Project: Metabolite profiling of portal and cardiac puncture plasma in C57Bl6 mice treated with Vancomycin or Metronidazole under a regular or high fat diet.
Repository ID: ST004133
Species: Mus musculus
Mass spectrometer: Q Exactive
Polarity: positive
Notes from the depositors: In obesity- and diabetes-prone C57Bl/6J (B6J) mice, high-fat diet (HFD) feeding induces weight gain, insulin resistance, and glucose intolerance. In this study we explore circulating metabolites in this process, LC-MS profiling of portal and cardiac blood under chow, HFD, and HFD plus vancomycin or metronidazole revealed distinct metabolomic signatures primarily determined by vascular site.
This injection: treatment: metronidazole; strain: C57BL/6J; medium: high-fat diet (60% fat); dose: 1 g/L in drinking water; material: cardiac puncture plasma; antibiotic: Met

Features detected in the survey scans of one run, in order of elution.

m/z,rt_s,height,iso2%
271.204,103,2.4e5,-
546.361,103,2.0e5,-
399.235,103,2.1e6,-
439.227,103,1.4e6,-
474.303,103,1.1e6,-
448.324,103,7.1e5,-
458.271,103,6.4e5,-
462.200,103,5.8e5,-
345.225,103,5.1e5,-
449.146,103,5.0e5,-
518.332,103,4.8e5,-
330.261,103,2.6e5,-
502.261,103,2.3e5,-
478.202,103,2.2e5,-
390.246,103,2.2e5,-
277.126,104,1.5e6,-
431.297,104,9.1e5,-
334.220,104,7.6e5,-
472.296,104,6.6e5,-
606.417,104,5.2e5,-
306.189,104,4.8e5,-
157.049,104,3.0e5,-
348.235,104,3.0e5,-
219.194,104,2.0e5,-
314.322,104,2.0e5,-
331.245,104,5.2e5,-
430.240,104,4.7e5,-
399.271,104,4.6e5,-
451.227,104,3.6e5,-
592.329,104,2.0e5,-
489.303,104,2.6e6,7
385.219,104,1.3e6,-
511.285,104,1.2e6,-
437.212,104,5.5e5,-
650.639,104,5.0e5,-
471.292,104,2.2e6,-
648.624,104,1.7e6,-
425.212,104,8.6e5,-
371.204,104,7.9e5,-
411.196,104,7.2e5,-
